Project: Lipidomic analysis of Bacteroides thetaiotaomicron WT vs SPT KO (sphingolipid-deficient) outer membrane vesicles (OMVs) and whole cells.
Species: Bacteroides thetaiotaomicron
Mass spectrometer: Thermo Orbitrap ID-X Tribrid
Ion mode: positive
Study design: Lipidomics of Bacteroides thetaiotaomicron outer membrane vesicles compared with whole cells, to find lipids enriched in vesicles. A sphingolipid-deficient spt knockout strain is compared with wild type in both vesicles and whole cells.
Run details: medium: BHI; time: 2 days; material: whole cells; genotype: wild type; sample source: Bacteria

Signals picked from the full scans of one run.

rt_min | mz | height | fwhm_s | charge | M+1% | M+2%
4.17 | 457.304 | 3.5e6 | 2 | 1 | 18 | 2
4.17 | 299.162 | 3.2e6 | 2 | 1 | 12 | -
4.17 | 310.272 | 1.8e6 | 4 | 1 | 17 | 1
4.17 | 421.233 | 1.6e6 | 2 | 1 | 18 | -
4.17 | 270.279 | 6.2e5 | 4 | 1 | 17 | -
4.18 | 272.295 | 1.0e6 | 2 | 1 | 21 | -
4.18 | 252.269 | 7.2e5 | 2 | 1 | 17 | -
4.19 | 310.238 | 1.0e6 | 2 | 1 | 21 | -
4.24 | 426.262 | 1.7e6 | 2 | 1 | 21 | 2
4.24 | 285.242 | 6.7e5 | 2 | 1 | 16 | -
4.25 | 332.316 | 1.1e6 | 2 | 1 | 18 | -
4.25 | 354.337 | 3.4e6 | 6 | 1 | 25 | 3
4.25 | 342.337 | 1.8e6 | 3 | 1 | 22 | 3
4.26 | 371.327 | 6.2e5 | 2 | 1 | 24 | -
4.29 | 272.295 | 4.7e6 | 5 | 1 | 19 | 2
4.29 | 254.284 | 2.7e6 | 4 | 1 | 19 | -
4.29 | 294.277 | 1.1e6 | 4 | 1 | 17 | -
4.30 | 674.520 | 2.1e6 | 2 | 1 | 40 | 12
4.30 | 330.336 | 2.5e8 | 2 | 1 | 23 | 2
4.30 | 425.215 | 3.9e7 | 2 | 1 | 22 | 3
4.30 | 403.233 | 2.2e7 | 2 | 1 | 20 | 3
4.30 | 329.160 | 7.0e6 | 2 | 1 | 16 | 1
4.30 | 827.440 | 5.3e6 | 2 | 1 | 45 | 14
4.30 | 361.222 | 4.0e6 | 2 | 1 | 18 | -
4.30 | 284.331 | 2.8e6 | 2 | 1 | 23 | -
4.30 | 273.097 | 2.6e6 | 2 | 1 | 13 | -
4.30 | 441.189 | 1.4e6 | 2 | 1 | 18 | 9
4.30 | 374.363 | 1.3e6 | 2 | 1 | 20 | -
4.30 | 217.034 | 1.2e6 | 2 | 1 | 10 | -
4.30 | 259.154 | 1.1e6 | 2 | 1 | 16 | -
4.30 | 213.076 | 9.6e5 | 2 | 1 | 10 | -
4.30 | 461.286 | 7.4e5 | 2 | 1 | 27 | -
4.30 | 269.138 | 6.8e5 | 2 | 1 | 15 | -
4.31 | 417.296 | 8.6e5 | 2 | 1 | 25 | -
4.34 | 426.262 | 3.8e6 | 2 | 1 | 20 | 2
4.38 | 302.305 | 2.0e6 | 4 | 1 | 19 | 2
4.38 | 324.287 | 2.0e6 | 3 | 1 | 18 | 1
4.38 | 286.310 | 8.8e6 | 3 | 1 | 20 | 2
4.38 | 284.295 | 5.7e5 | 4 | 1 | 18 | 8
4.39 | 266.284 | 1.2e6 | 3 | 1 | 17 | -
4.40 | 440.277 | 9.3e6 | 3 | 1 | 21 | 3
4.40 | 299.258 | 2.8e6 | 3 | 1 | 19 | 1
4.40 | 462.259 | 1.1e6 | 3 | 1 | 20 | 4
4.41 | 293.209 | 6.7e5 | 2 | 1 | 15 | -
4.42 | 372.347 | 1.3e6 | 2 | 1 | 23 | 3
4.48 | 356.352 | 4.5e7 | 3 | 1 | 25 | 3
4.48 | 346.332 | 8.2e5 | 2 | 1 | 22 | -
4.48 | 345.356 | 5.1e5 | 3 | 1 | 9 | -
4.51 | 331.224 | 2.1e6 | 3 | 1 | 20 | 2
4.51 | 326.269 | 2.0e6 | 3 | 1 | 20 | 2
4.51 | 766.531 | 1.0e6 | 3 | 1 | 45 | 11
4.51 | 810.558 | 6.4e5 | 3 | 1 | 48 | 15
4.52 | 286.310 | 8.5e6 | 3 | 1 | 18 | 2
4.52 | 268.300 | 4.4e6 | 3 | 1 | 18 | 2
4.52 | 308.292 | 2.2e6 | 3 | 1 | 19 | 1
4.52 | 722.505 | 1.5e6 | 3 | 1 | 38 | 9
4.53 | 370.295 | 1.1e7 | 3 | 1 | 24 | 2
4.53 | 634.453 | 2.9e6 | 3 | 1 | 36 | 8
4.53 | 227.128 | 2.5e6 | 3 | 1 | 13 | -
4.53 | 678.479 | 2.1e6 | 3 | 1 | 35 | 8
4.53 | 458.348 | 2.9e7 | 3 | 1 | 28 | 4
4.53 | 414.321 | 2.0e7 | 3 | 1 | 25 | 3
4.53 | 502.374 | 1.5e7 | 3 | 1 | 31 | 5
4.53 | 397.295 | 9.8e6 | 3 | 1 | 26 | 3
4.53 | 546.400 | 7.2e6 | 3 | 1 | 31 | 5
4.53 | 441.321 | 4.7e6 | 3 | 1 | 26 | 3
4.53 | 590.426 | 4.1e6 | 3 | 1 | 35 | 6
4.53 | 482.369 | 2.4e6 | 2 | 1 | 24 | 4
4.53 | 438.343 | 1.8e6 | 2 | 1 | 24 | 4
4.53 | 271.154 | 1.5e6 | 3 | 1 | 15 | -
4.53 | 353.269 | 8.1e5 | 3 | 1 | 23 | -
4.53 | 375.251 | 7.5e5 | 3 | 1 | 22 | -
4.53 | 419.277 | 5.2e5 | 3 | 1 | 28 | -
4.54 | 526.395 | 1.9e6 | 3 | 1 | 28 | 5
4.54 | 485.347 | 6.1e5 | 3 | 1 | 28 | 6
4.55 | 344.352 | 2.2e6 | 3 | - | - | -
4.55 | 570.421 | 1.6e6 | 2 | 1 | 29 | 6
4.55 | 614.448 | 9.8e5 | 3 | 1 | 33 | 6
4.55 | 658.474 | 6.6e5 | 3 | 1 | 38 | 8
4.56 | 312.326 | 2.1e6 | 3 | 1 | 22 | 2
4.57 | 316.321 | 1.8e6 | 4 | 1 | 19 | 2
4.57 | 338.303 | 1.6e6 | 3 | 1 | 21 | 2
4.59 | 440.277 | 3.8e6 | 3 | 1 | 22 | 3
4.60 | 336.287 | 5.8e5 | 3 | 1 | 21 | -
4.66 | 325.235 | 8.1e5 | 2 | 1 | 17 | -
4.68 | 600.468 | 6.0e5 | 3 | 1 | 33 | 6
4.69 | 468.390 | 1.4e6 | 6 | 1 | 27 | 4
4.69 | 512.416 | 9.6e5 | 5 | 1 | 25 | 5
4.69 | 556.442 | 7.3e5 | 6 | 1 | 30 | 5
4.69 | 424.363 | 1.5e6 | 5 | 1 | 21 | 2
4.74 | 300.326 | 3.8e6 | 4 | 1 | 21 | 2
4.74 | 457.400 | 3.7e6 | 3 | 1 | 28 | 3
4.74 | 282.315 | 1.5e6 | 4 | 1 | 21 | 2
4.74 | 322.308 | 9.9e5 | 4 | 1 | 21 | 3
4.74 | 363.311 | 6.4e5 | 3 | 1 | 20 | -
4.76 | 280.263 | 3.6e6 | 2 | 1 | 19 | 2
4.78 | 339.251 | 9.6e5 | 3 | 1 | 18 | -
4.81 | 452.358 | 7.7e6 | 3 | 1 | 26 | 4
4.81 | 408.332 | 1.2e6 | 3 | 1 | 22 | 3
4.82 | 496.385 | 6.9e6 | 3 | 1 | 28 | 4
4.83 | 358.368 | 6.2e6 | 3 | 1 | 24 | 2
4.83 | 540.411 | 4.6e6 | 2 | 1 | 29 | 5
4.83 | 584.437 | 3.3e6 | 3 | 1 | 31 | 6
4.83 | 628.463 | 2.2e6 | 3 | 1 | 34 | 7
4.83 | 672.490 | 1.3e6 | 3 | 1 | 33 | 8
4.83 | 716.516 | 6.1e5 | 3 | 1 | 40 | 9
4.88 | 454.293 | 3.2e6 | 2 | 1 | 23 | 3
4.95 | 420.332 | 5.2e5 | 3 | 1 | 22 | -
4.95 | 339.251 | 1.2e6 | 3 | 1 | 18 | 2
4.97 | 614.484 | 1.1e6 | 3 | 1 | 32 | 7
4.97 | 658.510 | 7.4e5 | 3 | 1 | 34 | 9
4.97 | 570.458 | 1.5e6 | 3 | 1 | 29 | 6
4.98 | 526.432 | 2.2e6 | 3 | 1 | 28 | 4
4.99 | 438.379 | 4.4e6 | 3 | 1 | 24 | 3
4.99 | 482.405 | 3.9e6 | 3 | 1 | 27 | 4
4.99 | 394.353 | 1.5e6 | 3 | 1 | 23 | 3
4.99 | 377.326 | 8.5e5 | 3 | 1 | 23 | 2
5.00 | 294.279 | 1.6e6 | 3 | 1 | 23 | 2
5.02 | 510.355 | 6.3e5 | 2 | 1 | 27 | 5
5.08 | 256.263 | 1.4e6 | 3 | 1 | 17 | 1
5.10 | 466.374 | 8.0e6 | 3 | 1 | 26 | 4
5.10 | 422.348 | 8.9e5 | 2 | 1 | 26 | 3
5.11 | 510.400 | 5.3e6 | 3 | 1 | 28 | 5
5.11 | 554.426 | 3.1e6 | 3 | 1 | 31 | 5
5.11 | 686.505 | 6.1e5 | 3 | 1 | 38 | 9
5.12 | 598.453 | 1.9e6 | 3 | 1 | 34 | 6
5.12 | 642.479 | 1.2e6 | 3 | 1 | 34 | 7
5.15 | 510.356 | 1.3e7 | 3 | 1 | 28 | 4
5.16 | 532.338 | 1.5e6 | 3 | 1 | 27 | 4
5.24 | 654.332 | 5.8e6 | 2 | 1 | 36 | 7
5.24 | 637.306 | 3.7e6 | 2 | 1 | 37 | 8
5.24 | 659.288 | 2.7e6 | 3 | 1 | 36 | 7
5.24 | 695.359 | 1.0e6 | 2 | 1 | 32 | 7
5.25 | 353.266 | 1.9e6 | 2 | 1 | 20 | 2
5.27 | 584.473 | 7.2e5 | 3 | 1 | 29 | 7
5.28 | 540.447 | 1.2e6 | 3 | 1 | 30 | 6
5.28 | 496.421 | 2.1e6 | 3 | 1 | 28 | 5
5.28 | 282.279 | 1.6e6 | 3 | 1 | 19 | 2
5.28 | 304.261 | 8.8e5 | 2 | 1 | 18 | -
5.29 | 452.395 | 2.3e6 | 3 | 1 | 25 | 3
5.29 | 408.368 | 7.4e5 | 3 | 1 | 22 | 3
5.30 | 329.194 | 5.7e5 | 10 | 1 | 12 | -
5.48 | 309.276 | 5.4e5 | 3 | 1 | 17 | -
5.55 | 408.309 | 1.9e6 | 3 | 1 | 25 | 3
5.55 | 228.196 | 8.2e5 | 3 | 1 | 15 | -
5.65 | 497.279 | 1.0e6 | 3 | 1 | 29 | 6
5.65 | 533.350 | 9.1e5 | 2 | 1 | 30 | 6
5.66 | 475.297 | 7.6e6 | 3 | 1 | 31 | 5
5.66 | 492.324 | 2.1e6 | 3 | 1 | 29 | 6
5.66 | 419.235 | 6.1e5 | 3 | 1 | 25 | 3
5.70 | 408.309 | 1.1e6 | 3 | 1 | 22 | 2
5.70 | 228.196 | 6.9e5 | 3 | 1 | 14 | -
5.91 | 381.298 | 2.7e6 | 3 | 1 | 22 | 3
5.97 | 681.518 | 6.9e5 | 4 | 1 | 37 | 8
6.03 | 693.518 | 6.1e5 | 8 | - | - | -
6.09 | 413.266 | 2.4e6 | 3 | 1 | 25 | 3
6.09 | 391.285 | 1.0e6 | 3 | 1 | 24 | 3
6.09 | 828.560 | 5.8e5 | 3 | 1 | 44 | 11
6.12 | 399.230 | 1.1e6 | 3 | 1 | 26 | 3
6.19 | 664.455 | 8.4e5 | 10 | 1 | 39 | 8
6.20 | 695.534 | 9.8e5 | 7 | 1 | 39 | 10
6.33 | 666.471 | 7.1e5 | 4 | 1 | 38 | 9
6.35 | 594.507 | 6.6e5 | 4 | 1 | 34 | 7
6.47 | 678.471 | 2.2e6 | 3 | 1 | 36 | 9
6.49 | 709.549 | 1.0e6 | 3 | 1 | 39 | 8
6.53 | 546.488 | 1.0e6 | 3 | 1 | 34 | 7
6.56 | 338.342 | 1.6e7 | 3 | 1 | 24 | 3
6.56 | 360.324 | 7.4e6 | 3 | 1 | 25 | 3
6.56 | 321.315 | 7.3e5 | 3 | 1 | 25 | 4
6.56 | 675.677 | 7.0e5 | 2 | 1 | 44 | 11
6.56 | 697.659 | 6.0e5 | 2 | 1 | 51 | 12
6.57 | 778.633 | 9.9e5 | 4 | 1 | 50 | 14
6.57 | 816.506 | 6.9e5 | 3 | 1 | 49 | 11
6.60 | 680.486 | 7.8e5 | 7 | - | - | -
6.60 | 622.444 | 1.9e7 | 3 | 1 | 34 | 7
6.60 | 644.426 | 1.2e6 | 3 | 1 | 35 | 7
6.72 | 457.272 | 8.3e5 | 15 | - | - | -
6.72 | 441.298 | 1.6e7 | 17 | 1 | 30 | 4
6.72 | 419.316 | 1.5e7 | 11 | 1 | 29 | 4
6.72 | 859.606 | 6.8e6 | 8 | 1 | 58 | 16
6.72 | 854.651 | 5.0e5 | 7 | 1 | 52 | 16
6.73 | 467.410 | 5.7e5 | 7 | 1 | 31 | 6
6.77 | 683.480 | 9.0e5 | 3 | 1 | 38 | 8
6.78 | 654.417 | 2.5e6 | 3 | 1 | 33 | 7
6.86 | 801.459 | 7.0e5 | 3 | 1 | 41 | 9
6.86 | 818.485 | 6.0e5 | 3 | 1 | 42 | 11
6.88 | 594.413 | 3.6e6 | 4 | 1 | 33 | 6
6.91 | 455.313 | 2.4e6 | 11 | 1 | 31 | 5
6.94 | 433.331 | 1.8e6 | 10 | 1 | 29 | -
6.95 | 481.425 | 6.9e6 | 4 | 1 | 32 | 5
6.95 | 741.455 | 4.3e6 | 4 | 1 | 40 | 10
6.95 | 758.482 | 4.1e6 | 4 | 1 | 40 | 9
6.95 | 763.437 | 1.5e6 | 3 | 1 | 38 | 10
6.95 | 779.402 | 1.4e6 | 4 | 1 | 38 | 9
6.95 | 847.390 | 5.1e5 | 4 | 1 | 40 | 13
6.99 | 770.518 | 2.0e6 | 3 | 1 | 42 | 11
7.00 | 697.495 | 1.1e6 | 3 | 1 | 37 | 6
7.01 | 666.434 | 8.0e5 | 4 | 1 | 34 | -
7.05 | 577.444 | 1.3e6 | 3 | 1 | 34 | 7
7.05 | 652.455 | 5.8e5 | 4 | 1 | 38 | 9
